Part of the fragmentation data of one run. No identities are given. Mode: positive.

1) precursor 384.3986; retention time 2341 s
323.315: 999
366.357: 777
367.282: 184
103.059: 157
324.353: 104
337.333: 89
175.058: 73
338.411: 72
348.265: 45
356.437: 44

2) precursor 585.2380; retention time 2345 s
568.059: 999
211.157: 297
339.995: 227
566.769: 169
472.553: 150
445.466: 96
419.318: 58
446.453: 58
525.491: 43
568.846: 43

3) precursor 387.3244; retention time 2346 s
201.073: 999
173.031: 124
369.393: 110
219.151: 84

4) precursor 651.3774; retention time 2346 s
539.256: 999
595.319: 871
651.382: 303
483.193: 69

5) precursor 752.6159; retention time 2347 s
283.263: 999
171.138: 882
184.074: 135
227.201: 78

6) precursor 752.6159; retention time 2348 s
283.239: 999
441.353: 721
171.135: 341
735.663: 165
667.461: 149
734.669: 139
654.770: 116
227.155: 87
184.086: 87
655.680: 73
653.456: 64
716.201: 59
692.578: 56
708.426: 49
635.643: 46
611.580: 45
668.265: 45
633.712: 43
357.219: 43
694.810: 43
678.615: 42

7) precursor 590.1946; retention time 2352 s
573.572: 999
572.639: 623
571.565: 350
530.466: 189
531.683: 183
240.141: 132
529.592: 125
554.667: 120
504.800: 92
532.503: 78
447.321: 77
581.648: 73
449.064: 67
280.206: 63
545.588: 61
489.555: 54
473.376: 54
544.625: 54
427.267: 53
514.511: 50
547.618: 50
528.571: 49
543.609: 48
459.317: 44
505.469: 43
181.086: 41
546.238: 40

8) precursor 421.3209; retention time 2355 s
403.327: 999
276.117: 498
277.103: 476
127.037: 442
127.988: 326
404.414: 225
149.050: 182
295.165: 177
85.093: 173
275.105: 162
294.150: 153
71.065: 120
150.035: 103
129.031: 93
151.018: 90
361.393: 80
385.452: 75
293.172: 72
72.062: 67
154.857: 65
412.956: 59
347.253: 57
319.264: 53
335.020: 53
205.093: 50
376.377: 49
109.136: 46
290.224: 46
263.203: 45
379.376: 44

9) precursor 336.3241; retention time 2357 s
318.323: 999
83.985: 647
321.351: 510
319.318: 308
294.280: 280
112.066: 166
301.190: 135
150.154: 121
276.192: 119
223.215: 112
280.288: 105
83.089: 104
264.211: 103
122.034: 99
126.021: 98
250.966: 97
292.261: 97
207.207: 84
262.154: 78
166.137: 74
266.198: 65
258.205: 60
224.161: 55
208.134: 50
277.113: 48
201.230: 43
220.211: 42
210.152: 40

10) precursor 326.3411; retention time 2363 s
308.242: 999
309.267: 474
266.229: 237
284.275: 213
267.333: 176
183.078: 110
179.100: 107
251.035: 92
97.006: 85
127.001: 73
298.338: 66
216.165: 61
280.210: 55
138.985: 52
155.072: 47
248.305: 46
156.874: 43
221.225: 41

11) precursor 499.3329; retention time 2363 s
443.271: 999
387.209: 151
499.334: 145

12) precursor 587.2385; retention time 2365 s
569.644: 999
570.302: 749
474.481: 481
211.130: 362
342.030: 264
447.403: 234
568.652: 195
527.321: 151
475.539: 115
212.063: 106
543.247: 93
502.272: 90
341.005: 88
339.989: 72
529.465: 64
531.399: 61
489.472: 56
578.388: 52
528.438: 51
311.323: 50
524.273: 48
551.527: 48
526.440: 46
545.265: 44
552.438: 44
213.166: 42
500.390: 41
513.442: 41
431.902: 40

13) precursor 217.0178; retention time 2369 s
157.107: 999
199.156: 443
173.106: 291
175.116: 222
155.085: 219
115.007: 180
159.132: 139
111.065: 119
161.081: 114
174.215: 69
129.107: 66
147.081: 62
157.938: 60
176.040: 53

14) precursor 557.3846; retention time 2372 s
539.621: 999
538.585: 531
472.395: 311
499.343: 291
497.444: 233
540.593: 207
515.265: 166
521.536: 132
501.578: 126
475.385: 110
513.413: 63
469.395: 62
511.277: 58
473.304: 55
481.391: 55
293.236: 55
329.296: 52
504.449: 52
395.482: 51
445.657: 47
495.676: 44
467.569: 44
182.049: 44
523.513: 43
302.306: 41
522.528: 40

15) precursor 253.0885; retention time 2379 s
235.138: 999
210.982: 552
194.986: 506
193.021: 259
196.135: 171
207.111: 144
177.072: 82
137.133: 75
151.068: 66
217.170: 61
97.104: 53
135.926: 53
155.187: 52
168.976: 49
154.061: 48
234.296: 47
115.082: 44
121.082: 43

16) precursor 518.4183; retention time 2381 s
500.587: 999
264.279: 997
501.470: 929
419.327: 791
433.340: 628
458.361: 390
357.349: 331
483.248: 276
460.426: 235
473.359: 231
441.500: 202
461.442: 201
509.696: 192
291.129: 181
358.237: 162
273.099: 132
447.509: 130
290.178: 128
429.400: 128
459.380: 124
300.297: 121
336.294: 111
125.005: 108
394.125: 100
311.245: 96
206.971: 95
122.950: 94
423.351: 92
490.545: 90
476.438: 88
383.199: 86
261.052: 85
432.399: 79
219.156: 78
176.146: 76
475.670: 76

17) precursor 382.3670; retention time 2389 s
354.402: 999
323.326: 174
364.364: 143
300.357: 102

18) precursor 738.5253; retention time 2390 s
720.711: 999
679.711: 344
597.698: 327
702.719: 314
652.994: 310
519.571: 290
520.508: 237
696.554: 234
721.546: 233
674.973: 214
184.064: 202
501.565: 192
437.385: 192
662.749: 188
680.730: 173
640.752: 170
596.995: 144
654.478: 142
676.551: 133
435.440: 123
711.572: 122
179.886: 116
694.605: 108
695.476: 108
669.647: 98
409.350: 98
482.340: 95
707.676: 95
610.299: 89
453.193: 89
678.583: 89
603.548: 87
493.353: 83
660.665: 83
624.173: 83
710.717: 82

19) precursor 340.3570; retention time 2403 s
284.276: 999
296.304: 341
323.384: 161
270.316: 58

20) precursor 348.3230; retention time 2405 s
334.378: 999
339.421: 948
325.997: 939
305.305: 659
306.381: 584
331.353: 579
304.318: 552
272.252: 413
174.027: 375
230.173: 366
176.119: 337
329.263: 329
179.130: 326
210.258: 315
96.094: 305
206.169: 304
307.213: 281
105.032: 258
261.185: 255
302.316: 250
135.155: 229
320.288: 207
161.068: 170
124.161: 167
191.184: 162
285.097: 156
222.196: 148
137.177: 135
316.368: 131
174.978: 124
168.168: 122
218.097: 119
182.173: 117
291.216: 115
312.363: 100
229.258: 95

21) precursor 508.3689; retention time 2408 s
314.342: 999

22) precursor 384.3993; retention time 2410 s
323.345: 999
366.341: 853
367.345: 500
103.061: 235
342.389: 153
175.056: 118
255.278: 110
324.305: 108
310.375: 92
297.328: 87
326.237: 81
272.304: 74
337.360: 63
336.669: 49
348.351: 48
349.318: 47
328.284: 46
271.317: 45
340.422: 44

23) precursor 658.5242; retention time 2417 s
546.491: 999
475.445: 476
630.644: 113
138.121: 49

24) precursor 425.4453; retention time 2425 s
326.322: 999
407.395: 432
100.026: 297
365.335: 147
408.376: 117
397.460: 56
369.394: 53
383.120: 49
367.362: 48

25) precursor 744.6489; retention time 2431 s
120.966: 999
184.073: 743
285.243: 719
340.293: 702
314.278: 625
311.259: 594
312.262: 537
286.246: 535
405.202: 516
339.290: 470
313.273: 458
459.248: 447
433.232: 421
431.217: 417
432.222: 412
460.252: 397
406.206: 393
434.236: 393
195.003: 185
685.432: 121
128.953: 111
561.494: 81
337.324: 73
155.953: 72
655.418: 67
273.874: 65
273.956: 63
481.321: 63
462.315: 61
274.957: 61
170.163: 59
253.960: 59
577.094: 57
186.129: 56
115.023: 54

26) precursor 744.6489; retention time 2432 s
432.248: 999
431.209: 985
434.235: 971
460.342: 889
459.292: 878
405.284: 789
433.254: 645
726.609: 578
406.295: 512
685.627: 466
727.579: 241
313.283: 147
419.471: 101
701.369: 97
684.432: 89
285.286: 89
642.471: 85
286.295: 83
333.326: 83
184.034: 82
659.720: 79
461.339: 77
603.692: 74
700.059: 55
687.557: 54
624.134: 52
629.636: 51
463.327: 50
435.248: 50
716.430: 48
301.181: 48
416.424: 48
312.255: 47
682.783: 44
719.386: 43
442.158: 41

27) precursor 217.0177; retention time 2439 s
157.071: 999
155.070: 533
199.065: 404
157.966: 282
198.101: 262
176.141: 216
111.063: 182
173.019: 151
200.100: 82
128.979: 54
139.012: 52
114.939: 51
142.076: 50
187.127: 42

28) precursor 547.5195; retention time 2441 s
530.468: 999
210.091: 588
227.155: 188
394.415: 168
529.516: 89

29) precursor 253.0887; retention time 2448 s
195.057: 999
235.204: 744
210.983: 458
236.194: 258
193.009: 199
196.164: 195
217.189: 161
207.161: 110
168.958: 108
95.062: 83
179.070: 80
151.078: 67
197.154: 55
122.981: 52
138.057: 41
128.913: 41
138.917: 40
191.064: 40

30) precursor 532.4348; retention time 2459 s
515.585: 999
514.517: 953
497.532: 477
433.357: 290
496.536: 205
472.695: 200
513.740: 191
476.451: 178
474.477: 141
524.052: 139
451.277: 125
489.092: 107
447.127: 101
401.485: 95
488.209: 90
490.961: 79
376.298: 77
478.401: 76
409.411: 76
486.479: 71
475.469: 67
458.888: 65
308.150: 63
219.040: 61
500.524: 58
391.391: 58
434.424: 57
369.215: 57
361.680: 54
363.124: 53
420.683: 53
381.004: 50
468.698: 48
264.194: 46
444.411: 43
154.065: 41

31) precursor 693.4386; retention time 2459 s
184.074: 999
665.431: 364
457.252: 267
185.077: 251
579.322: 194
635.382: 138
581.305: 102
186.077: 81
296.208: 50
212.011: 49
401.938: 49
201.222: 48
128.956: 46
441.662: 44

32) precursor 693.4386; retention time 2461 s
635.588: 999
675.631: 472
665.595: 321
637.517: 206
184.076: 171
674.741: 137
633.236: 125
619.512: 100
676.579: 99
608.273: 93
578.698: 88
591.399: 71
651.330: 59
552.710: 59
525.352: 54
657.700: 47
595.853: 45
519.536: 43
650.379: 41

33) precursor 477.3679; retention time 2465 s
460.398: 999
458.895: 749
419.384: 455
417.421: 403
433.487: 356
441.255: 299
421.321: 232
431.393: 177
375.430: 171
123.040: 169
418.496: 138
317.665: 134
195.116: 129
337.379: 126
225.238: 123
377.384: 123
223.161: 122
345.292: 115
221.129: 114
321.384: 106
401.480: 104
109.090: 101
469.222: 96
309.151: 95
381.654: 92
305.337: 85
237.182: 80
181.124: 74
361.372: 72
420.420: 72
465.896: 69
235.280: 69
211.136: 68
395.279: 66
326.392: 65
203.187: 65

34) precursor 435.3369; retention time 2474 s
417.403: 999
377.385: 340
141.041: 271
85.037: 264
127.104: 259
276.143: 254
295.267: 235
277.189: 215
142.083: 197
128.022: 195
291.121: 187
309.251: 167
293.194: 154
294.258: 146
99.082: 142
375.381: 130
149.056: 122
86.095: 121
290.225: 114
275.167: 112
308.278: 95
151.008: 93
418.342: 89
369.433: 88
305.260: 86
393.476: 81
150.049: 68
100.112: 58
389.465: 54
191.128: 54
109.028: 54
322.724: 51
143.098: 51
123.099: 51
129.098: 50
289.161: 49

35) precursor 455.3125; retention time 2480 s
329.229: 999
315.218: 968
437.396: 271
422.482: 169
423.413: 91
171.009: 89
438.390: 69
413.499: 49
395.406: 43

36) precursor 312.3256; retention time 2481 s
294.262: 999
276.265: 400
295.237: 338
123.074: 299
248.125: 210
238.193: 201
253.091: 186
225.174: 163
149.155: 163
112.106: 155
86.033: 152
154.162: 145
256.227: 140
81.950: 136
277.227: 127
135.085: 122
128.932: 115
267.274: 115
163.038: 103
172.143: 101
165.107: 100
121.084: 94
252.182: 90
222.120: 83
268.161: 81
140.182: 80
151.113: 80
142.154: 79
122.122: 79
152.036: 75
297.301: 73
107.934: 67
219.194: 65
136.111: 63
138.020: 62
213.212: 62

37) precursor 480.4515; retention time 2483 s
462.481: 999
463.446: 758
140.112: 151
444.504: 98
422.476: 98
286.350: 93
435.466: 90
434.480: 87
404.487: 57
436.196: 56
461.433: 56
437.113: 55
421.502: 55
395.704: 54
445.475: 51
417.824: 50
407.418: 44
452.516: 44

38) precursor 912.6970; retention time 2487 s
255.148: 999
227.112: 765
827.499: 158
792.530: 149
299.080: 53
895.721: 49
853.592: 47
793.627: 47

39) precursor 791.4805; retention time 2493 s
463.232: 999
435.208: 909
606.604: 482
436.241: 204
481.374: 189
464.224: 150
453.181: 145
773.609: 101
605.593: 83
482.322: 43
774.634: 43

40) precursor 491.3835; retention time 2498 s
473.435: 999
433.413: 217
431.459: 199
474.475: 145
445.506: 111
449.747: 95
455.503: 88
463.752: 88
447.457: 81
435.359: 80
277.218: 59
408.932: 56
179.143: 53
482.292: 52
395.343: 51
211.158: 50
432.483: 50
359.336: 46
305.264: 41
270.322: 41
314.305: 41

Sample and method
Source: Homo sapiens
MS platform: LTQ Orbitrap Velos
This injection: material: Calu-3 2B4 cells; method: lipidomics, positive mode; time: 0 hours; treatment: MERS-CoV delta4b mutant infection
Data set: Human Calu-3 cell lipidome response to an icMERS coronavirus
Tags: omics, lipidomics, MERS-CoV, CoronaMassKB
